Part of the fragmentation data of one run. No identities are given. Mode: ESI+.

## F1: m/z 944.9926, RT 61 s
**major [15-100%]** 82.9463	196.8705	201.1441	264.0762	306.7721	359.8586	369.9593	396.7607	430.6980	488.6541	522.8896	525.4747	546.6129	602.7668	606.5649	606.6090	632.6755	668.5132	668.5665	686.7139	726.4786	735.4864	764.5840	780.4910	784.4335	804.3737	831.3481	854.7758	871.0912	939.9241	944.9982

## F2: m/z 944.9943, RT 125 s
**major [15-100%]** 161.0142	181.0897	226.1239	255.0482	365.1004	419.8593	434.8127	442.2935	450.2471	456.9194	505.9735	524.5866	601.7034	607.6965	619.0445	623.9109	625.6898	642.7405	661.2161	667.8986	672.8663	694.5921	697.7496	704.7509	730.7875	764.6721	790.2905	811.5782	816.7626	837.4291	901.9749	943.0289	944.9899
**minor [0-15%]** 134.9957	694.7912	822.7330

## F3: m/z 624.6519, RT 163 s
**major [15-100%]** 185.0922	622.0288	623.0297
**minor [0-15%]** 127.0892	129.1010	139.0820	155.0806	156.0833	157.0981	186.1212	209.0898	212.1508	244.1258	282.1406	284.1324	311.6905	337.1136	357.7123	358.6981	370.0167	415.2124	424.2413	446.0557	448.9489	467.2560	477.1654	477.9869	481.2603	527.7831	536.2794	589.9657	595.6575	613.3746	618.9455	621.9561	622.6851

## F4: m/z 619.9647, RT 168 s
**major [15-100%]** 110.0725	148.0800	227.1033	233.0819	244.1275	331.1562	337.1008
**minor [0-15%]** 89.9083	95.9302	98.0228	115.0900	126.0557	127.0856	147.0818	155.0809	156.0387	157.0933	185.0921	195.1172	216.1039	252.1296	264.1441	305.1622	314.9982	324.9150	338.1145	339.1717	340.1591	380.1945	452.7858	465.1358	480.0183	506.8056	539.2344	591.3282	605.3956

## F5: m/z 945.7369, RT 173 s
**major [15-100%]** 244.1232	943.9879
**minor [0-15%]** 130.1097	138.0547	157.0934	159.0929	231.0620	286.1735	350.1135	403.1974	415.2126	431.2389	467.2643	472.2065	533.5211	567.7606	638.2884	654.5320	668.7210	731.5457	762.8979	763.4086	800.3649	816.4221	818.4283	823.1268	838.3098	850.1388	862.2491	875.4446	905.9856	933.0991	941.2720	942.4312	942.5837	944.1956

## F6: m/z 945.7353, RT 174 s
**major [15-100%]** 943.9935
**minor [0-15%]** 162.9954	175.0367	204.0827	244.1295	245.1306	316.0895	347.7111	366.1361	415.2005	512.1992	520.7783	586.6535	594.3099	597.7361	604.6379	651.3218	668.8599	672.8347	704.3502	721.8624	729.1014	751.5474	762.3929	762.6234	762.8767	815.2014	826.7524	829.6185	834.3489	853.1804	893.6779	903.9584	920.1134	923.1248	945.7417

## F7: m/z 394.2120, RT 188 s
**major [15-100%]** 75.9249	83.0604	110.0746	136.0709	139.1406	149.0257	167.0685	179.0012	179.0916	204.0103	208.9088	249.1273	253.0806	256.7942	258.1434	265.0851	271.1163	277.1459	299.1533	308.1700	315.0865	331.1617	335.1566	378.1705	394.2127
**minor [0-15%]** 116.0003	192.9905	194.9340	229.1081	257.1415	259.1153	268.3055	268.9082	284.1358	294.9801	373.9274

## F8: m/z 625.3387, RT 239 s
**major [15-100%]** 252.1611	278.7499	324.7143	327.6799	338.1963	366.7050	438.2326	490.9814	622.0280	622.7991	623.0308
**minor [0-15%]** 121.0796	126.0512	190.0058	226.1166	239.1573	240.1698	267.9115	298.0642	330.0194	385.9659	387.2242	429.2018	435.7519	445.2499	459.2721	481.8840	484.9348	488.2762	490.2857	535.2900	539.9941	543.1465	585.3250	614.3190	615.3306

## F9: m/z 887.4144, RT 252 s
**major [15-100%]** 229.1545	355.1565	583.3071
**minor [0-15%]** 101.0732	118.9542	134.9981	170.0806	179.8053	199.1083	209.0699	227.1026	229.1844	230.1582	244.1223	265.1079	303.1239	338.1658	340.1847	341.1700	348.9132	352.3862	354.9058	356.1605	357.2122	358.2354	386.1733	390.1996	526.2273	533.7095	566.2814	567.2872	579.3101	584.3130	686.1364	779.4337	781.4416

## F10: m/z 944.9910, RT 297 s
**major [15-100%]** 120.0058	120.0798	136.0788	140.9779	153.0632	227.1833	257.0840	275.1374	302.1381	337.1355	340.9421	372.8671	385.2243	438.7928	487.2884	513.9640	528.9573	535.0417	558.9514	579.3192	580.9088	586.6483	599.7447	611.9279	621.8172	630.0681	635.3483	678.1558	685.9646	735.3246	748.9932	829.1428	884.4958	904.8904	933.9427	944.9918

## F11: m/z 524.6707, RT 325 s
**major [15-100%]** 106.0665	107.0702	114.0359	160.0431	161.0444	333.0909	334.1079
**minor [0-15%]** 98.9915	108.9304	128.0476	163.0892	174.0569	201.0691	213.0592	217.0569	241.0794	251.1204	259.0751	270.8446	280.1156	306.7720	322.1331	335.0821	341.7611	348.1409	350.1143	365.2750	407.1281	430.8093	438.1725	455.1702	463.9830	482.1938	486.2151	488.3552	505.1536

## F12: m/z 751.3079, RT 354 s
**major [15-100%]** 337.1039	437.1921	438.1985
**minor [0-15%]** 106.9642	129.1048	135.0003	136.0834	143.8817	150.9823	219.1154	225.1265	260.9455	287.1493	288.0224	306.9740	309.1931	328.7530	338.1362	339.1276	376.0791	377.2365	378.9527	390.9691	422.3557	432.9782	437.2588	439.1984	463.1997	473.1656	570.1784	579.1946	581.0907	639.8457	658.2748	693.0053	710.0165

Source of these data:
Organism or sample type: Homo sapiens
Instrument: maXis
Material: mouth rinse
Method: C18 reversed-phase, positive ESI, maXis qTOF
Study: Cross Sectional CF Sputum Samples
Accession: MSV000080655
